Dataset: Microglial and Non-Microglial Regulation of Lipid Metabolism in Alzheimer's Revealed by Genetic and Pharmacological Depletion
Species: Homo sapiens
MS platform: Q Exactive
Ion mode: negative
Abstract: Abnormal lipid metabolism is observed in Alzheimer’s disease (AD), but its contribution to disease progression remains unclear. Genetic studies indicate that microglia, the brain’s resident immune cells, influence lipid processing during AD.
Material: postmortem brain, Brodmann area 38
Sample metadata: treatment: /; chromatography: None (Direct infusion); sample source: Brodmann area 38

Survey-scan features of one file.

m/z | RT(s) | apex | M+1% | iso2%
723.510 | 196 | 7.4e4 | - | -
934.656 | 196 | 7.2e4 | - | -
785.510 | 196 | 7.0e4 | - | -
788.575 | 196 | 6.4e4 | - | -
675.442 | 196 | 6.2e4 | - | -
983.838 | 196 | 6.2e4 | - | -
584.456 | 196 | 5.5e4 | - | -
583.255 | 196 | 5.5e4 | - | -
780.579 | 196 | 5.2e4 | - | -
575.942 | 197 | 7.6e4 | - | -
601.492 | 197 | 6.8e4 | - | -
988.836 | 197 | 6.5e4 | - | -
813.727 | 197 | 6.3e4 | - | -
833.696 | 197 | 5.2e4 | - | -
581.868 | 197 | 4.7e4 | - | -
618.875 | 198 | 7.1e4 | - | -
902.596 | 198 | 6.4e4 | - | -
863.613 | 198 | 5.9e4 | - | -
901.537 | 198 | 5.4e4 | - | -
610.952 | 198 | 4.8e4 | - | -
753.488 | 198 | 4.2e4 | - | -
674.361 | 198 | 5.9e4 | - | -
804.948 | 198 | 5.7e4 | - | -
827.512 | 198 | 5.2e4 | - | -
685.539 | 198 | 5.0e4 | - | -
805.600 | 199 | 5.6e4 | - | -
866.513 | 200 | 5.9e4 | - | -
802.509 | 200 | 6.2e4 | - | -
808.660 | 200 | 5.5e4 | - | -
700.479 | 201 | 7.0e4 | 68 | -
809.566 | 201 | 6.7e4 | - | -
975.775 | 201 | 5.6e4 | - | -
831.531 | 201 | 5.1e4 | - | -
785.696 | 201 | 5.1e4 | - | -
592.860 | 203 | 5.7e4 | - | -
824.655 | 203 | 7.3e4 | - | -
629.333 | 203 | 7.2e4 | - | -
584.456 | 203 | 6.9e4 | - | -
596.466 | 203 | 6.7e4 | - | -
851.519 | 203 | 6.7e4 | - | -
568.534 | 203 | 6.2e4 | - | -
902.595 | 203 | 6.1e4 | - | -
821.547 | 203 | 5.8e4 | - | -
901.537 | 203 | 5.7e4 | - | -
759.430 | 203 | 5.6e4 | - | -
623.462 | 203 | 4.5e4 | - | -
919.830 | 203 | 4.2e4 | - | -
823.561 | 204 | 6.2e4 | - | -
698.966 | 204 | 4.9e4 | - | -
611.498 | 204 | 4.7e4 | - | -
581.366 | 204 | 6.5e4 | 96 | -
804.948 | 204 | 6.4e4 | - | -
817.528 | 204 | 6.3e4 | - | -
822.572 | 204 | 5.7e4 | - | -
857.566 | 204 | 5.6e4 | - | -
630.535 | 206 | 5.5e4 | - | -
872.834 | 206 | 5.4e4 | - | -
586.859 | 206 | 5.2e4 | - | -
692.461 | 206 | 5.1e4 | - | -
629.368 | 206 | 7.3e4 | - | -
842.498 | 206 | 6.8e4 | - | -
831.530 | 206 | 6.7e4 | - | -
593.565 | 206 | 6.6e4 | - | -
889.555 | 206 | 6.0e4 | - | -
589.338 | 206 | 6.0e4 | - | -
879.599 | 206 | 5.7e4 | - | -
608.471 | 206 | 5.3e4 | - | -
796.570 | 206 | 5.3e4 | - | -
787.562 | 206 | 5.2e4 | - | -
743.537 | 207 | 6.6e4 | - | -
736.434 | 207 | 5.6e4 | - | -
785.510 | 207 | 5.5e4 | - | -
753.556 | 207 | 5.1e4 | - | -
615.253 | 207 | 4.8e4 | - | -
613.381 | 207 | 4.7e4 | - | -
609.483 | 207 | 6.0e4 | - | -
691.939 | 207 | 6.0e4 | - | -
618.875 | 208 | 5.9e4 | - | -
684.581 | 208 | 5.1e4 | - | -
616.358 | 208 | 4.5e4 | - | -
723.490 | 208 | 6.4e4 | - | -
843.510 | 208 | 6.0e4 | - | -
869.546 | 208 | 4.8e4 | - | -
574.952 | 208 | 4.5e4 | - | -
701.487 | 209 | 5.7e4 | - | -
588.488 | 209 | 6.5e4 | - | -
863.613 | 209 | 5.9e4 | - | -
817.528 | 209 | 5.9e4 | - | -
692.461 | 209 | 5.4e4 | - | -
943.795 | 209 | 4.6e4 | - | -
679.401 | 209 | 4.3e4 | - | -
854.575 | 210 | 7.3e4 | - | -
586.310 | 210 | 7.1e4 | - | -
665.345 | 210 | 5.3e4 | - | -
660.442 | 210 | 5.0e4 | - | -
643.549 | 210 | 4.9e4 | - | -
790.495 | 212 | 3.9e4 | - | -
724.426 | 212 | 6.1e4 | - | -
581.868 | 212 | 4.9e4 | - | -
558.950 | 212 | 4.3e4 | - | -
736.435 | 213 | 6.3e4 | - | -
796.569 | 214 | 5.9e4 | - | -
991.911 | 214 | 5.1e4 | - | -
780.575 | 214 | 7.5e4 | - | -
778.531 | 214 | 7.3e4 | - | -
824.570 | 214 | 7.3e4 | - | -
571.492 | 214 | 6.8e4 | - | -
584.456 | 214 | 6.7e4 | - | -
915.580 | 214 | 6.7e4 | - | -
954.834 | 214 | 6.2e4 | - | -
566.537 | 214 | 5.9e4 | - | -
701.414 | 214 | 5.0e4 | - | -
861.937 | 214 | 5.0e4 | - | -
620.860 | 214 | 4.6e4 | - | -
846.783 | 214 | 4.6e4 | - | -
724.444 | 214 | 4.3e4 | - | -
904.940 | 214 | 4.3e4 | - | -
629.368 | 215 | 7.3e4 | - | -
616.358 | 215 | 5.2e4 | - | -
672.455 | 217 | 5.5e4 | - | -
575.942 | 217 | 5.4e4 | - | -
610.446 | 217 | 4.7e4 | - | -
805.600 | 218 | 6.2e4 | - | -
860.630 | 218 | 5.6e4 | - | -
839.590 | 218 | 5.1e4 | - | -
860.594 | 218 | 4.6e4 | - | -
767.931 | 218 | 4.4e4 | - | -
824.655 | 218 | 7.5e4 | - | -
613.381 | 218 | 5.8e4 | - | -
813.727 | 218 | 5.6e4 | - | -
751.522 | 218 | 4.9e4 | - | -
603.317 | 219 | 6.1e4 | - | -
665.434 | 219 | 3.9e4 | - | -
975.774 | 220 | 6.1e4 | - | -
660.547 | 220 | 4.2e4 | - | -
596.466 | 220 | 6.9e4 | - | -
610.952 | 220 | 6.2e4 | - | -
808.924 | 220 | 5.9e4 | - | -
753.556 | 220 | 5.2e4 | - | -
675.442 | 221 | 5.9e4 | - | -
785.510 | 221 | 5.8e4 | - | -
556.299 | 221 | 5.0e4 | - | -
598.427 | 221 | 5.8e4 | - | -
869.547 | 221 | 5.7e4 | - | -
600.526 | 221 | 5.6e4 | - | -
590.946 | 221 | 5.6e4 | - | -
877.620 | 221 | 5.0e4 | - | -
780.578 | 222 | 7.4e4 | - | -
781.513 | 222 | 7.3e4 | - | -
917.847 | 222 | 6.9e4 | - | -
651.401 | 222 | 6.1e4 | - | -
702.509 | 222 | 5.0e4 | - | -
823.560 | 222 | 6.5e4 | 79 | -
842.497 | 222 | 6.1e4 | - | -
752.508 | 222 | 5.0e4 | 121 | -
723.450 | 223 | 7.2e4 | - | -
848.799 | 223 | 6.3e4 | - | -
736.387 | 223 | 5.4e4 | - | -
787.561 | 223 | 6.8e4 | - | -
802.951 | 224 | 4.6e4 | - | -
618.875 | 225 | 7.3e4 | - | -
580.358 | 225 | 6.5e4 | - | -
597.504 | 225 | 4.8e4 | - | -
610.952 | 226 | 5.7e4 | - | -
658.439 | 226 | 5.6e4 | - | -
630.535 | 226 | 7.3e4 | - | -
934.656 | 227 | 6.9e4 | - | -
678.467 | 227 | 6.1e4 | - | -
855.495 | 227 | 6.0e4 | - | -
571.492 | 227 | 5.2e4 | - | -
902.847 | 227 | 5.1e4 | - | -
818.563 | 227 | 5.1e4 | - | -
839.590 | 227 | 5.7e4 | - | -
623.462 | 227 | 5.5e4 | - | -
827.513 | 227 | 5.1e4 | - | -
580.958 | 227 | 5.0e4 | - | -
611.499 | 228 | 7.5e4 | - | -
699.490 | 228 | 7.1e4 | - | -
581.428 | 228 | 6.7e4 | - | -
866.512 | 228 | 6.3e4 | - | -
872.834 | 228 | 6.2e4 | - | -
771.529 | 228 | 5.1e4 | - | -
586.859 | 228 | 5.5e4 | - | -
832.563 | 228 | 4.8e4 | - | -
584.456 | 229 | 7.2e4 | - | -
826.670 | 229 | 7.0e4 | - | -
560.471 | 229 | 6.7e4 | - | -
580.860 | 229 | 6.1e4 | - | -
854.575 | 229 | 5.8e4 | - | -
667.593 | 229 | 5.4e4 | - | -
567.440 | 229 | 5.3e4 | - | -
870.614 | 229 | 5.0e4 | - | -
698.464 | 229 | 4.5e4 | - | -
780.584 | 229 | 7.0e4 | - | -
860.630 | 229 | 6.8e4 | - | -
741.010 | 229 | 5.9e4 | - | -
857.460 | 229 | 5.9e4 | - | -
615.253 | 229 | 5.6e4 | - | -
717.520 | 229 | 5.5e4 | - | -
616.358 | 230 | 7.5e4 | - | -
